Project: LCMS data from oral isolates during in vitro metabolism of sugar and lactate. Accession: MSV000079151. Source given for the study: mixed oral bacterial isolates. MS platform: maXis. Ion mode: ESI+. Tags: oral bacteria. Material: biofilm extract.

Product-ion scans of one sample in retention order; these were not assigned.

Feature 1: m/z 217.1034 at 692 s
Tall: [217.104]
Medium: [173.107]
Short: [212.205	208.118	177.116	191.121	121.100	107.083	153.095	123.114	118.963	166.984	158.096	211.198]

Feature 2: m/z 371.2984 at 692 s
Tall: [229.210	192.002	284.216	341.170	303.181	147.116	152.081	230.018	323.158	168.970	277.204	231.213	275.201	107.090	144.992	329.179	271.121	262.223	286.173	171.034	305.151	172.075]

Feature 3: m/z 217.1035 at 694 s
Tall: [217.104]
Short: [135.113	183.095	130.065	182.119	147.116	190.103	115.041	215.126]

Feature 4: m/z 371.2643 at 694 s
Tall: [362.259	303.182	285.171	311.957	147.012	189.006	188.192	118.967	284.215	265.265	269.031	250.052	159.008]
Medium: [162.945	183.027	229.215	287.145	323.398	158.965	227.151	297.207	365.072]

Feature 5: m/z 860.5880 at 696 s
Tall: [374.302	531.254]
Medium: [542.494	509.288	725.553	532.262	375.305	656.023	273.178	199.155	727.152	184.067	138.103	400.674	718.126	857.646	510.279]
Short: [549.271	666.498	231.014	376.301	776.547]

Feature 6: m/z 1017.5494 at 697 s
Tall: [531.261]
Medium: [532.269	509.278]
Short: [549.272	1017.549	187.059	711.524	533.263	423.002	257.117	174.945	550.289	247.115	559.324	664.431	933.900	515.330	228.901	593.847	751.971	765.155	604.245]

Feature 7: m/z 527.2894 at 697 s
Tall: [510.282	303.178	509.278]
Medium: [422.818	324.267	274.189	516.269	207.099	209.112	198.093	139.990	382.765	149.037	256.104	371.271	375.169	412.761	471.134	427.113	234.127	250.246	456.857]

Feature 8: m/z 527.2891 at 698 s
Tall: [509.279	273.180	412.789	405.724	525.245	377.254	432.247	163.013	319.101	355.255	389.209	417.257	510.281	393.110	263.258]
Medium: [479.368	303.187	298.242	412.269	170.083	277.204	415.350]

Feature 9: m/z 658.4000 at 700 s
Tall: [509.277	510.283]
Medium: [173.078	150.129	511.283]
Short: [614.415	309.284	547.250	549.257	176.141	493.317	616.173	616.331	174.080	177.126	303.186	509.359	509.498	506.380	570.432	413.226	531.246]

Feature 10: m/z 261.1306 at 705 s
Tall: [261.130]
Medium: [66.031]
Short: [240.901	243.124	245.156	259.120	91.053	220.840	259.273]

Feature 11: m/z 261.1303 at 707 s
Tall: [261.129]
Short: [164.165	243.013	208.997	173.094	259.145]

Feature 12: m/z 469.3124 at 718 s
Tall: [469.313]
Short: [193.999	244.901	240.158	310.306	436.216	201.022	391.102	196.081	202.949	393.327	259.133	421.352	333.279	163.984	467.297	288.190	128.955	206.973	246.943	323.942	451.160]

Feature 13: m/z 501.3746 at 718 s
Tall: [487.298	431.234	319.109]
Medium: [375.170	263.046	501.375	380.265	376.173	488.304	375.218]
Short: [388.896	432.305	452.864	165.925	371.255	432.246	47.972	385.688	174.081	499.276	466.309	148.123]

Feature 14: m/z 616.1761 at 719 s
Tall: [616.176	557.162]
Medium: [558.160]
Short: [614.172	531.250	498.155	555.212	131.085	549.273	499.152	598.184	173.075	612.928	371.761	264.259	282.058	600.458	184.069	287.243	158.970	324.657	613.151]

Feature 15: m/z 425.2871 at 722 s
Tall: [425.285]
Short: [219.212	293.292	380.276	347.905	198.975	391.763	335.696	337.315	337.207	360.868	362.342	159.028	240.029	389.296	302.134	239.232	320.299	127.117	389.829	408.351	193.036]

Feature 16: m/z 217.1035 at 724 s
Tall: [217.104]
Short: [141.071	215.085	130.056	200.968	188.107]

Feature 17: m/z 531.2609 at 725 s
Tall: [531.263]
Medium: [476.309	390.301]
Short: [157.048	151.068	170.961	136.930	243.950	321.192	497.331	478.228	218.871	95.083	258.183	369.182	419.229	174.079	389.249	184.072	100.989	421.291	344.137]

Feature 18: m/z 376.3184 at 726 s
Tall: [376.318]
Short: [165.017	189.091	175.069	258.040	374.296	166.007	264.275	337.166	189.156	232.073	374.384	308.107]

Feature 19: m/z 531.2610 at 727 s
Tall: [531.262]
Medium: [216.978]
Short: [428.684	149.105	471.829	379.243	529.283	373.258	173.076	375.169	170.027	529.242	262.259	199.130	307.110	283.261	488.249	529.433	155.176	376.318	184.891	254.139]

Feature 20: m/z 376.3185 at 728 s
Tall: [376.319]
Short: [107.970	345.148	147.080	171.135	105.067	256.977	370.222	266.049	204.115	370.865	101.079	145.908	337.195	353.168	374.757	121.061	211.109	329.234	374.289	278.155	325.131]

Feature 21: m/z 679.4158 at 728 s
Tall: [679.413]
Medium: [184.077	333.170]
Short: [535.501	677.539	417.184	549.588	376.326	439.200	325.209	663.458	153.164	676.274	185.072	494.321	243.125	514.126	676.558	375.215	434.300	636.015	135.004]

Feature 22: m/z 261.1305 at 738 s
Tall: [261.130]
Short: [100.078	161.110	241.068	161.087	218.084	53.002	167.136	259.113	201.138	245.221	259.091	150.136	231.038	164.104]

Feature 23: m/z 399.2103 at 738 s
Tall: [399.211]
Short: [184.087	372.260	380.362	297.995	370.738	180.957	383.341	100.074	171.135	349.115	213.113	156.130	397.200	240.275	192.945	262.043	223.052	383.174	381.262	158.014	213.917]

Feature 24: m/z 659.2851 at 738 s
Tall: [659.289]
Short: [391.164	639.310	393.080	382.902	394.082	320.904	173.149	509.274	311.140	584.244	403.237	337.046	276.163	583.250	310.194	380.323	177.111	184.890	557.135	599.446	394.116]

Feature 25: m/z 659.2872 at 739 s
Tall: [659.286]
Short: [150.123	639.317	391.161	344.997	640.326	582.266	641.312	227.046	391.228	278.702	316.712	638.306	377.204	502.651	313.272	337.096	581.249	184.071	392.164	401.355	325.267]

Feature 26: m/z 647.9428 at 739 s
Tall: [647.943]
Medium: [177.113	133.084	645.966	645.953	636.950	637.441	567.303	221.140	645.461	441.269	144.075	616.173	524.828	630.442	341.762	357.331	161.125	210.118	619.241	201.076	217.104]

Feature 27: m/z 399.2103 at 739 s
Tall: [399.210]
Short: [350.357	294.159	378.329	230.075	222.228	389.264	210.082	184.888	325.116	313.103	390.250	121.067	335.212	380.746	136.110	156.135	216.990	234.212	257.299	147.053	211.112]

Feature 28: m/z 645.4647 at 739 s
Tall: [645.470	133.086	639.937]
Medium: [177.107	637.318	636.947	364.351	336.236	166.090	637.981	321.253	330.129	199.102	361.737	102.069	327.195	509.289	639.436	295.687	189.178	243.122	528.309]

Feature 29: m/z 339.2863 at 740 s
Tall: [339.287]
Short: [337.273	139.149	337.115	337.301	121.065	171.148	105.077	155.114	225.126	299.910	270.987	337.195	264.262	321.303	139.067	282.913	252.206	150.128	188.951	335.725	200.214]

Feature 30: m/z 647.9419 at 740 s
Tall: [645.465	177.113	647.949	334.233	133.085	339.298	114.139	243.157]
Medium: [377.239	250.249	613.338	313.314	254.142	220.025	346.164	413.295	639.934	135.080	232.139	645.969	371.278	508.471]

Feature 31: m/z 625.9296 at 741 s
Tall: [623.452	625.927	177.111]
Medium: [623.944	133.084	339.288	340.298	622.036	617.917	624.015	623.031	263.193	212.127	417.322	300.726	615.940	287.148	614.940	561.267	322.248	502.821	341.775]

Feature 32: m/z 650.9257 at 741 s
Tall: [637.302	339.286]
Medium: [581.239	647.943	650.927	638.313	393.094	648.439]
Short: [177.109	648.945	525.178	614.161	306.273	335.121	337.016	337.271	582.244	120.087	181.090	526.184	474.254	615.368]

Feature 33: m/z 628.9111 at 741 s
Tall: [628.908]
Medium: [625.929	626.433	177.115	626.944	377.213	166.087	133.087	617.923	617.421]
Short: [283.262	117.099	276.149	378.685	502.887	279.722	322.233	584.204	159.108	144.079	184.886	186.125]

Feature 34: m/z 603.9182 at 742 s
Tall: [603.915	601.439]
Medium: [593.417	596.404	133.087	221.140	254.142	357.355	146.102	592.927	485.339	483.786	161.114	563.158	287.155	184.901	483.730	103.037	243.152	322.241	377.316	232.133]

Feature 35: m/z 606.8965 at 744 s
Tall: [606.896	603.921]
Medium: [595.416	604.914	298.174	133.087	595.909	604.417	188.102	177.108	291.161	333.190	605.296	471.786	254.144	601.786	232.127	339.285	243.153	102.067	595.388	244.158]

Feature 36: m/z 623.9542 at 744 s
Tall: [622.031]
Medium: [341.303]
Short: [623.947	617.916	340.286	608.244	509.297	150.158	311.963	339.285	621.632	523.276	128.100	295.701	558.022	614.942	481.438	617.437	219.124	421.241	133.088	291.939]

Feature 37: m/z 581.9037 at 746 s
Tall: [581.907	573.390	573.897	579.434	144.076	133.087	571.410	579.925]
Medium: [339.283	166.090	421.240	574.386	341.777	97.101	177.112	189.101	221.134	417.293	149.126	458.827	299.270	485.345]

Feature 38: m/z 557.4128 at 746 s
Tall: [551.383	133.086	548.898	557.415]
Medium: [439.246	232.126	552.374	551.882	177.117	320.762	144.080	155.183	183.173	146.095	300.229	276.159	309.186	188.102	254.141	436.778	195.122	418.753]

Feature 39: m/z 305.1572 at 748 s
Tall: [305.156]
Short: [303.154	167.853	286.273	131.081	222.103	290.998	184.890	122.014]

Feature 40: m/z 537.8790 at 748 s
Tall: [537.878	133.085	529.362	529.867	210.114	177.115]
Medium: [535.408	527.387	417.734	417.245	415.796	134.091	415.277	295.700	421.237	205.078	357.340	366.264	254.138	144.877	526.298	414.781]

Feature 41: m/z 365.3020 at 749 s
Tall: [365.302]
Short: [363.279	175.785	116.056	310.169	184.893	229.192	119.089	118.048	138.019	326.081	247.784	262.248	125.108	137.970	241.293	322.301	301.210	149.020	175.111	329.850	199.983]

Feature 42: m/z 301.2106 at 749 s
Tall: [301.212]
Medium: [177.111	299.186]
Short: [283.176	283.224	149.097	254.114	162.902	237.102	283.094	265.255	275.275	258.253	201.121	176.140	221.136	284.188	240.247	275.251	241.973	133.088	245.128]

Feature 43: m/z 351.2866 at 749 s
Tall: [351.285]
Medium: [349.179	149.023]
Short: [349.244	332.220	184.072	231.141	145.994	318.281	171.026	98.056	191.182	235.205	239.232	194.051	125.132	303.234	345.163	242.066	317.278	331.173	125.065]

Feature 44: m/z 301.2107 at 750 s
Tall: [301.210]
Short: [276.263	283.174	129.070	142.162	285.181	150.106	154.127	241.225	110.106	283.234	184.015	253.154	286.128	248.109	261.152	279.246	258.256	119.072	282.178	168.142	299.146]

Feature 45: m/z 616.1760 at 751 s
Tall: [616.175	557.163]
Medium: [558.164	614.174]
Short: [555.174	543.147	559.161	552.097	556.163	173.080	448.252	202.043	588.163	527.162	553.214	341.273	497.392	375.268	177.154	307.078	476.152	422.156]

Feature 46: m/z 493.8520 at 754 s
Tall: [493.846	373.210	482.858	133.085	481.263	485.836	254.142	491.374	491.289	295.700	485.333	219.127	65.090	102.071	177.109	144.074	322.244	283.172	333.188	485.410	486.230	344.259]

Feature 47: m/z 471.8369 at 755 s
Tall: [469.378	470.292	469.289	351.198	254.140]
Medium: [232.137	329.150	155.096	276.175	469.341	175.100	210.123	269.210	351.707	357.323	322.744	377.213	463.325	471.839	340.209	265.158	354.338]

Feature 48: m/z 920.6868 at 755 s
Tall: [920.683]
Medium: [177.110	133.083	918.556	159.095	401.219]
Short: [181.093	390.190	908.617	519.159	563.459	505.226	551.308	782.560	146.982	185.884	577.353	141.166	311.308	809.959	867.740	529.314]

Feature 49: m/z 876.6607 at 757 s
Tall: [876.660]
Medium: [133.085	531.253	320.786	98.983	146.982	184.075]
Short: [874.602	107.085	267.149	577.523	673.562	874.065	222.142	534.380	306.281	824.296	542.487	269.285	329.229	283.167	309.278]

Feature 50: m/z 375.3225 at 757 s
Tall: [375.322]
Short: [121.102	158.096	184.893	165.927	147.010	336.188	171.034	333.173	221.094	273.148	242.842	337.271	356.328	337.921	373.301	170.024	339.330	241.216	370.711	373.196	237.114]

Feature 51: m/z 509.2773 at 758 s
Tall: [509.281]
Medium: [454.212]
Short: [328.232	438.299	137.044	151.109	172.114	453.229	507.363	240.155	304.864	465.361	134.098	204.066	186.109	470.388	161.133	189.044	298.981	463.258	489.295	507.415]

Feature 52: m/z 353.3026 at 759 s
Tall: [353.303]
Short: [351.282	107.084	275.265	148.087	238.132	334.314	350.878	137.133	226.097	297.224	95.085	264.162	323.145	318.285	271.200	296.292	230.136	316.238	135.078	313.286	191.182]

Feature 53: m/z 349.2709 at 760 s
Tall: [349.270]
Short: [156.178	264.854	191.094	149.019	347.278	151.141	306.278	147.111	151.099	311.291	117.072	217.131	347.172	234.968	347.227	229.102	267.114	302.792	313.265	181.035	331.326]

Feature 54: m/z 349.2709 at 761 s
Tall: [349.271]
Short: [306.278	219.030	230.111	312.298	148.990	301.071	331.083	229.012	92.062	307.281	149.136	333.275	337.253	203.093	303.248	333.326	271.112	335.318	95.065	151.094	347.145]

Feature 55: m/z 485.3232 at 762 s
Tall: [485.325]
Medium: [483.349	375.165	319.112]
Short: [431.231	165.093	350.911	327.159	431.347	405.167	263.047	213.133	282.986	148.116	401.307	482.363	329.161	375.203	408.170	183.116	215.128	233.152]

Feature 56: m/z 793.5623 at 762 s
Tall: [793.562]
Medium: [184.073	789.595]
Short: [790.622	185.078	616.227	146.978	388.147	546.237	379.916	207.052	288.947	691.537	726.547	305.981	602.518	666.487	309.283	226.953	513.175	584.717	605.550]

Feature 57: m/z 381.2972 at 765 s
Tall: [381.298]
Short: [367.335	107.972	231.038	158.970	162.907	151.097	336.418	151.146	379.299	172.112	245.140	339.220	247.890	339.176	251.165	229.054	358.199	267.162	316.266	185.085	310.312]

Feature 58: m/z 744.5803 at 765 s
Tall: [184.072	744.581]
Short: [605.552	177.109	381.296	601.514	382.299	155.163	383.296	603.547	679.467	606.556	730.586	577.490	358.342	124.999	449.312	362.914	742.468	362.808	426.328	336.111]

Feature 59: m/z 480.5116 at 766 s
Tall: [480.510]
Medium: [307.193	149.023]
Short: [239.151	167.037	446.321	450.653	331.253	141.166	137.130	301.281	155.185	289.174	364.889	349.888	136.087	268.297	117.091	271.033	186.187	253.097	256.267]

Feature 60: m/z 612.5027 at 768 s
Tall: [612.498	557.169	595.479]
Medium: [332.297	357.338	371.227	255.119	334.103	498.150	475.766	289.133	163.097	411.958	176.986	117.089	177.117	184.887	193.985	149.138	353.299	557.234	101.063]

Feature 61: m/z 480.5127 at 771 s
Tall: [480.517]
Medium: [149.022	228.230	256.264	307.188	167.032]
Short: [215.260	144.077	118.106	259.248	138.136	364.324	123.114	95.088	97.099	57.036	141.161	298.311	102.089	428.260	343.146	105.071]

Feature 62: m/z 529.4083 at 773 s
Tall: [529.410]
Short: [527.399	320.851	483.827	198.185	493.322	526.346	138.068	527.482	268.946	250.215	396.234	473.255	428.388	527.895	141.128	358.188	448.336	335.252	527.314	147.027	389.339]

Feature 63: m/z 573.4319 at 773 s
Tall: [573.430]
Medium: [571.351]
Short: [117.074	506.832	506.711	99.039	284.900	255.113	282.105	319.236	199.118	301.218	60.040	566.006	313.269	571.929	571.439	281.280	550.903	570.377	101.067	353.314]
